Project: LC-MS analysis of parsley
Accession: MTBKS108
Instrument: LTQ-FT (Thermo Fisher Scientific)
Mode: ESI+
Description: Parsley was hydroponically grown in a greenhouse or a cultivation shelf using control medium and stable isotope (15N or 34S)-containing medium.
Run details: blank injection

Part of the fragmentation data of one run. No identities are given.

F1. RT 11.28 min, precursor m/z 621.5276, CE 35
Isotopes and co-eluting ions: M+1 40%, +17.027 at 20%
<pre>
619.0968=100%
563.1475=57%
490.1915=45%
339.5598=30%
</pre>

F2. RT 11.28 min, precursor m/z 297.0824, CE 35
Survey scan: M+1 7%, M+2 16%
<pre>
281.1470=100%
279.2700=10%
251.2198=4%
239.1612=3%
278.1224=2%
</pre>

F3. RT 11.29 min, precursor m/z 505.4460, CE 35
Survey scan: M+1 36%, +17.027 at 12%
<pre>
255.1386=100%
313.3697=95%
487.2835=85%
458.8195=78%
484.7725=53%
407.4001=45%
282.2613=42%
174.7846=41%
371.2222=39%
473.8229=33%
329.1854=30%
480.9891=27%
</pre>

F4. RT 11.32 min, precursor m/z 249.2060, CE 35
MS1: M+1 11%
<pre>
173.1216=100%
114.8706=39%
231.0513=24%
117.0303=15%
205.0698=9%
100.8980=7%
193.1584=6%
207.9576=6%
221.1207=4%
111.0221=3%
205.7886=3%
135.9146=2%
152.9624=2%
</pre>

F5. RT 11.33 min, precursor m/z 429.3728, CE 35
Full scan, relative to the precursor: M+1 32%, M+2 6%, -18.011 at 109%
<pre>
411.3650=100%
393.4519=29%
275.2574=10%
315.2587=9%
161.0068=9%
331.3816=7%
201.2469=7%
309.2960=6%
235.0974=6%
388.0279=6%
243.1500=6%
323.1918=5%
148.9772=5%
175.0935=5%
218.8038=5%
303.1399=5%
257.2253=4%
289.2492=3%
</pre>

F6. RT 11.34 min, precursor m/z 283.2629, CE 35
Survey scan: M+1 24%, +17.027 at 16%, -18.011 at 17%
<pre>
265.1797=100%
177.1384=60%
132.9955=44%
267.1041=26%
247.2706=22%
88.9793=17%
195.1085=15%
109.0837=14%
135.0465=14%
268.0878=11%
241.8466=11%
149.0290=11%
236.9541=9%
171.1640=9%
212.9773=8%
239.2172=8%
199.1692=8%
241.2009=8%
</pre>

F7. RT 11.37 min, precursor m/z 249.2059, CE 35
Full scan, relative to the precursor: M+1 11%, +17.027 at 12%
<pre>
173.0276=100%
114.8941=32%
231.0476=24%
174.9799=8%
205.0536=8%
116.9488=7%
208.1131=6%
193.0632=5%
237.2722=2%
190.9385=2%
203.1531=2%
</pre>

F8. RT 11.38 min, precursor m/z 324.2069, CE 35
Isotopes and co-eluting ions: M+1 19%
<pre>
268.1597=100%
269.1960=56%
212.0389=3%
</pre>

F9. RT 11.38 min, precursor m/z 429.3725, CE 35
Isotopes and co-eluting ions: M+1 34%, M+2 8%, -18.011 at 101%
<pre>
411.3984=100%
393.4117=22%
410.3745=10%
341.2010=10%
399.2657=7%
271.1737=7%
247.2171=7%
371.3175=6%
275.1983=5%
217.2683=5%
261.3281=5%
327.2972=4%
161.0378=4%
287.1657=4%
303.1746=4%
179.1612=3%
253.2883=3%
239.0469=3%
</pre>

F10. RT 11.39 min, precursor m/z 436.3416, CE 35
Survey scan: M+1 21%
<pre>
392.2080=100%
391.4121=32%
419.2607=12%
283.2561=10%
423.8714=9%
403.0790=6%
355.1421=6%
353.3288=5%
335.2651=5%
199.0568=4%
381.3409=4%
279.8769=4%
395.8499=3%
312.0873=3%
394.4456=3%
397.2332=2%
</pre>

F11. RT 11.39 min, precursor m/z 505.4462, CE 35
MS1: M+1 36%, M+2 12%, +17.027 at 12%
<pre>
255.0429=100%
313.2245=62%
479.3919=47%
312.3607=45%
459.5320=38%
218.9711=36%
463.7640=29%
378.0533=26%
462.0941=23%
369.1974=17%
</pre>

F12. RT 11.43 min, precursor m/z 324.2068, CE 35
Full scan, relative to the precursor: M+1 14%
<pre>
268.1525=100%
212.1185=4%
</pre>

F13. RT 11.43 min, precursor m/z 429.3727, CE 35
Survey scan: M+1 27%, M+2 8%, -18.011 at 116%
<pre>
411.4117=100%
387.8510=13%
383.2682=12%
221.1898=9%
341.1035=7%
303.2059=7%
369.6742=6%
354.0068=6%
247.1713=6%
255.1332=6%
267.2881=5%
295.2728=5%
288.9122=4%
388.9152=4%
313.2340=4%
299.0766=4%
235.2548=4%
353.1418=4%
</pre>

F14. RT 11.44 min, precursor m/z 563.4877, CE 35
<pre>
545.4438=100%
312.7390=77%
233.1519=39%
197.1568=34%
197.8066=34%
429.0410=32%
308.9063=30%
363.9414=27%
425.4462=27%
518.5490=20%
546.0547=20%
517.3035=18%
</pre>

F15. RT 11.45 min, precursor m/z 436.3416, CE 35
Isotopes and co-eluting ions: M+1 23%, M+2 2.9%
<pre>
392.1265=100%
419.2332=14%
391.0454=12%
283.2770=10%
329.1732=8%
395.7758=8%
347.7029=7%
167.1208=6%
195.0891=5%
285.3155=5%
311.0850=5%
260.9164=4%
287.1721=4%
341.3669=4%
413.7319=3%
407.4111=3%
317.2319=3%
364.0031=3%
</pre>

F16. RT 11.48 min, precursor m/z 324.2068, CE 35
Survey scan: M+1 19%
<pre>
268.1254=100%
212.1724=3%
</pre>

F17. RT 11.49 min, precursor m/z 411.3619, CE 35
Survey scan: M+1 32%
<pre>
395.4088=100%
301.2938=8%
217.1625=7%
255.1886=6%
297.2696=5%
159.0148=5%
273.2516=4%
213.1449=4%
172.9580=3%
132.9804=3%
122.9685=3%
367.0763=3%
197.1310=3%
394.3183=2%
156.1511=2%
307.3112=2%
340.6775=2%
147.1038=2%
</pre>

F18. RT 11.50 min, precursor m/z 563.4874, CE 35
<pre>
313.1172=100%
323.7054=50%
255.1922=43%
545.2504=41%
447.4793=32%
518.6219=31%
525.6000=30%
542.4059=25%
415.9363=21%
493.8436=19%
445.2368=19%
370.3854=17%
474.9008=16%
309.3531=14%
175.0598=13%
</pre>

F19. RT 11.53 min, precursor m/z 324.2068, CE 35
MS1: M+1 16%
<pre>
268.1445=100%
212.1803=3%
</pre>

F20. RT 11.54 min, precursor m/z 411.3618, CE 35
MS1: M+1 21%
<pre>
395.4195=100%
371.8578=9%
396.8065=9%
255.2625=8%
385.4309=7%
163.0410=6%
301.1831=6%
327.1201=5%
201.1781=5%
310.8206=5%
149.1957=3%
173.1370=3%
204.8326=3%
393.1049=3%
159.0613=2%
223.2041=2%
377.3753=2%
188.9586=2%
</pre>

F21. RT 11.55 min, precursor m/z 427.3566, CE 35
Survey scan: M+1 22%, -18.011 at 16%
<pre>
409.4027=100%
229.2075=12%
135.0670=6%
413.2563=6%
311.3083=6%
259.1134=6%
381.2286=6%
279.7709=5%
161.1960=5%
391.7016=5%
241.1504=4%
382.3376=4%
283.3253=4%
319.3567=3%
385.9873=3%
343.2167=3%
227.1717=3%
223.1553=3%
</pre>

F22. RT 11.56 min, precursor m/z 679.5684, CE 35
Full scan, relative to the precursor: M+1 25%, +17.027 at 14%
<pre>
369.9716=100%
661.7813=81%
621.6997=79%
644.2574=69%
310.9890=56%
505.3749=56%
337.0239=50%
441.1630=44%
</pre>

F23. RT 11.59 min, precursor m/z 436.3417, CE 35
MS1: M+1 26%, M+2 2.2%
<pre>
391.0443=100%
148.8954=4%
364.4373=3%
394.8389=3%
426.8246=3%
260.7948=2%
393.3565=2%
</pre>

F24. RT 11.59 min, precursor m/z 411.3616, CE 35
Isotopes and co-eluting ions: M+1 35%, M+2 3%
<pre>
393.3593=100%
370.0713=26%
162.9992=15%
171.1608=13%
383.4607=10%
271.1396=10%
177.0332=10%
299.2823=10%
396.0556=9%
157.1506=8%
301.2650=8%
231.1485=7%
201.1331=7%
173.0684=6%
310.8419=6%
275.2567=5%
219.0978=5%
130.9590=5%
</pre>

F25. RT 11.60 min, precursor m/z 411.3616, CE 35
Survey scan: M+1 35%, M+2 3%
<pre>
371.6612=100%
394.6847=84%
385.3992=65%
272.3337=51%
367.1307=47%
283.1851=45%
369.3853=39%
287.2062=37%
351.8520=34%
313.7409=27%
203.0256=27%
160.9863=23%
177.1216=21%
217.2417=20%
273.3210=20%
377.4128=20%
175.1410=20%
173.1427=20%
</pre>

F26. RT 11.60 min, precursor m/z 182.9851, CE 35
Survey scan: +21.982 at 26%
<pre>
141.8357=100%
</pre>

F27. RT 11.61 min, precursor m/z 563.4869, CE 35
<pre>
313.3450=100%
324.3370=90%
545.3481=82%
325.2925=54%
307.7729=43%
255.0539=40%
515.7272=37%
475.5609=31%
329.2615=31%
253.8992=28%
370.2874=28%
</pre>

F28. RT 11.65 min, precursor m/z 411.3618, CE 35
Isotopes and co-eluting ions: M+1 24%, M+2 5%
<pre>
393.4664=100%
271.1779=15%
201.1183=15%
225.2099=12%
253.2833=12%
213.1440=12%
215.2458=12%
310.2615=10%
173.1035=10%
375.4095=10%
163.1458=9%
367.7802=9%
229.2117=9%
177.2190=8%
365.1284=8%
197.2227=8%
189.2004=8%
355.3118=7%
</pre>

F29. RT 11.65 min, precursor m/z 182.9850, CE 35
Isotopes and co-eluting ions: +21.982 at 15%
<pre>
141.8467=100%
165.0329=2%
</pre>

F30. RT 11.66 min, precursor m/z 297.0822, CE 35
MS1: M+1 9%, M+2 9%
<pre>
281.1058=100%
279.3247=16%
215.0680=2%
</pre>
